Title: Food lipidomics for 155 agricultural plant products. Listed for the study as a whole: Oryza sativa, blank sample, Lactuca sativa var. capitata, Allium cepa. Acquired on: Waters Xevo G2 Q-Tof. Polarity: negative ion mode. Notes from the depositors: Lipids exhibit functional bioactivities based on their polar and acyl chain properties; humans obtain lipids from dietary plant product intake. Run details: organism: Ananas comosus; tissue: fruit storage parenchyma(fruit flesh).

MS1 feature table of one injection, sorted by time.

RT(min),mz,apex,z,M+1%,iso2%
13.12,107.028,4.9e2,-,-,-
13.12,189.855,3.0e2,-,-,-
13.12,142.880,2.5e2,-,-,-
13.12,320.717,6.4e2,-,-,-
13.13,197.806,2.8e2,-,-,-
13.13,162.840,3.8e2,-,-,-
13.13,187.862,5.0e2,-,-,-
13.14,100.936,2.1e2,-,-,-
13.14,263.891,2.3e2,-,-,-
13.15,123.056,2.8e2,-,-,-
13.15,144.881,4.0e2,-,-,-
13.15,188.977,3.6e2,-,-,-
13.16,148.049,2.1e2,-,-,-
13.16,146.963,3.2e2,-,-,-
13.16,189.859,2.6e2,-,-,-
13.17,199.809,2.7e2,-,-,-
13.17,137.009,4.0e2,-,-,-
13.19,141.866,2.4e2,-,-,-
13.19,160.843,5.1e2,-,-,-
13.19,168.886,2.8e2,-,-,-
13.19,257.816,2.3e2,-,-,-
13.20,180.921,4.7e2,-,-,-
13.20,221.846,4.7e2,-,-,-
13.20,191.019,2.3e2,-,-,-
13.21,221.841,5.1e2,-,-,-
13.23,197.809,4.8e2,-,-,-
13.24,255.826,3.2e2,-,-,-
13.25,115.010,2.6e2,-,-,-
13.25,182.921,2.5e2,-,-,-
13.26,132.868,2.7e2,-,-,-
13.27,116.026,2.6e2,-,-,-
13.27,144.883,2.6e2,-,-,-
13.28,189.859,3.0e2,-,-,-
13.28,199.808,1.9e2,-,-,-
13.29,141.869,3.1e2,-,-,-
13.29,219.848,6.6e2,-,-,-
13.29,221.846,5.9e2,-,-,-
13.29,324.717,3.3e2,-,-,-
13.30,144.876,4.6e2,-,-,-
13.30,146.964,2.6e2,-,-,-
13.31,160.843,5.4e2,-,-,-
13.31,133.015,3.6e2,-,-,-
13.31,121.046,2.7e2,-,-,-
13.31,197.810,2.2e2,-,-,-
13.32,123.057,3.2e2,-,-,-
13.32,148.053,3.2e2,-,-,-
13.32,144.018,2.4e2,-,-,-
13.32,130.043,2.6e2,-,-,-
13.32,119.024,1.9e2,-,-,-
13.33,162.837,5.6e2,-,-,-
13.33,324.712,2.5e2,-,-,-
13.33,106.044,2.3e2,-,-,-
13.33,136.862,2.0e2,-,-,-
13.33,221.841,5.9e2,-,-,-
13.33,320.715,4.5e2,-,-,-
13.33,116.026,4.4e2,-,-,-
13.34,223.837,3.7e2,-,-,-
13.34,136.052,2.1e2,-,-,-
13.34,121.042,2.0e2,-,-,-
13.34,255.823,3.3e2,-,-,-
13.35,107.025,2.0e2,-,-,-
13.36,162.840,5.2e2,-,-,-
13.36,160.842,2.7e2,-,-,-
13.36,180.920,2.3e2,-,-,-
13.36,115.003,2.6e2,-,-,-
13.37,162.837,5.2e2,-,-,-
13.38,182.920,5.0e2,-,-,-
13.38,178.977,1.9e2,-,-,-
13.39,219.848,6.2e2,-,-,-
13.39,180.915,3.2e2,-,-,-
13.40,134.866,6.1e2,-,-,-
13.40,141.871,3.4e2,-,-,-
13.40,187.863,6.4e2,-,-,-
13.40,132.869,5.4e2,-,-,-
13.41,146.941,2.2e2,-,-,-
13.42,324.708,3.6e2,-,-,-
13.43,162.843,3.4e2,-,-,-
13.43,278.738,2.9e2,-,-,-
13.43,276.746,2.8e2,-,-,-
13.44,322.715,5.2e2,-,-,-
13.44,180.925,3.0e2,-,-,-
13.44,195.816,2.9e2,-,-,-
13.45,160.841,6.6e2,-,-,-
13.46,174.955,3.2e2,-,-,-
13.46,144.881,2.9e2,-,-,-
13.46,199.810,2.2e2,-,-,-
13.47,107.025,3.3e2,-,-,-
13.47,132.866,6.5e2,-,-,-
13.47,133.016,4.4e2,-,-,-
13.47,116.023,2.1e2,-,-,-
13.47,132.872,3.7e2,-,-,-
13.47,142.886,2.3e2,-,-,-
13.47,168.889,1.9e2,-,-,-
13.48,189.861,2.2e2,-,-,-
13.48,141.870,2.1e2,-,-,-
13.48,178.979,3.4e2,-,-,-
13.49,187.858,5.2e2,-,-,-
13.49,109.040,5.1e2,-,-,-
13.49,322.714,3.8e2,-,-,-
13.49,210.952,2.7e2,-,-,-
13.49,133.013,3.8e2,-,-,-
13.50,144.883,3.8e2,-,-,-
13.50,189.857,3.1e2,-,-,-
13.50,199.806,2.0e2,-,-,-
13.50,142.879,1.9e2,-,-,-
13.51,276.737,5.8e2,-,-,-
13.51,160.843,4.4e2,-,-,-
13.52,195.810,4.8e2,-,-,-
13.52,324.715,2.3e2,-,-,-
13.52,180.925,5.2e2,-,-,-
13.52,137.009,2.1e2,-,-,-
13.54,197.811,4.3e2,-,-,-
13.54,107.026,3.9e2,-,-,-
13.54,223.841,2.2e2,-,-,-
13.54,255.818,1.8e2,-,-,-
13.55,195.805,2.5e2,-,-,-
13.55,174.954,2.2e2,-,-,-
13.55,197.808,3.8e2,-,-,-
13.56,142.885,2.6e2,-,-,-
13.56,148.054,2.4e2,-,-,-
13.56,168.888,1.9e2,-,-,-
13.56,162.839,3.8e2,-,-,-
13.57,187.861,4.4e2,-,-,-
13.57,274.743,4.1e2,-,-,-
13.57,221.843,5.2e2,-,-,-
13.57,257.813,4.6e2,-,-,-
13.57,130.043,2.1e2,-,-,-
13.58,189.860,3.5e2,-,-,-
13.58,197.810,3.4e2,-,-,-
13.58,160.839,3.3e2,-,-,-
13.59,206.974,3.4e2,-,-,-
13.59,144.881,3.4e2,-,-,-
13.59,133.011,6.1e2,-,-,-
13.59,182.924,3.7e2,-,-,-
13.60,182.920,3.0e2,-,-,-
13.61,134.037,2.3e2,-,-,-
13.61,320.715,4.9e2,-,-,-
13.61,115.003,2.7e2,-,-,-
13.62,134.863,7.0e2,-,-,-
13.62,324.719,4.3e2,-,-,-
13.63,182.918,2.5e2,-,-,-
13.63,322.720,4.5e2,-,-,-
13.64,109.041,6.2e2,-,-,-
13.64,144.881,3.7e2,-,-,-
13.65,256.950,4.2e2,-,-,-
13.65,195.811,3.4e2,-,-,-
13.66,197.809,5.0e2,-,-,-
13.66,130.041,3.8e2,-,-,-
13.67,206.977,3.2e2,-,-,-
13.67,121.040,2.3e2,-,-,-
13.67,142.884,2.0e2,-,-,-
13.67,187.859,6.0e2,-,-,-
13.67,111.009,5.4e2,-,-,-
13.67,257.817,3.4e2,-,-,-
13.67,133.014,3.2e2,-,-,-
13.67,261.892,1.9e2,-,-,-
13.67,180.922,4.9e2,-,-,-
13.67,160.843,3.5e2,-,-,-
13.67,134.038,1.9e2,-,-,-
13.68,221.838,6.7e2,-,-,-
13.69,199.805,3.0e2,-,-,-
13.70,142.879,3.8e2,-,-,-
13.70,318.717,3.1e2,-,-,-
13.70,195.811,2.5e2,-,-,-
13.70,162.836,3.6e2,-,-,-
13.70,257.822,2.7e2,-,-,-
13.71,210.951,3.5e2,-,-,-
13.71,148.052,3.0e2,-,-,-
13.72,255.823,4.6e2,-,-,-
13.72,107.024,3.6e2,-,-,-
13.73,143.864,3.2e2,-,-,-
13.73,341.048,3.1e2,-,-,-
13.73,322.721,5.1e2,-,-,-
13.73,160.846,4.0e2,-,-,-
13.73,136.865,2.7e2,-,-,-
13.74,182.926,2.7e2,-,-,-
13.74,132.867,4.8e2,-,-,-
13.74,182.840,2.6e2,-,-,-
13.75,121.038,2.8e2,-,-,-
13.76,115.003,2.3e2,-,-,-
13.76,136.861,2.1e2,-,-,-
13.77,141.869,2.4e2,-,-,-
13.77,261.897,3.9e2,-,-,-
13.77,111.010,2.5e2,-,-,-
13.78,142.883,4.3e2,-,-,-
13.78,160.843,3.6e2,-,-,-
13.78,136.051,2.2e2,-,-,-
13.78,195.813,3.5e2,-,-,-
13.78,257.820,1.9e2,-,-,-
13.79,191.016,6.1e2,-,-,-
13.79,136.862,4.8e2,-,-,-
13.79,223.843,2.9e2,-,-,-
13.80,141.863,2.0e2,-,-,-
13.80,278.740,3.1e2,-,-,-
13.80,166.902,2.0e2,-,-,-
13.81,180.924,5.3e2,-,-,-
13.81,276.743,3.1e2,-,-,-
13.81,187.865,4.1e2,-,-,-
13.81,320.716,5.5e2,-,-,-
13.82,199.804,3.7e2,-,-,-
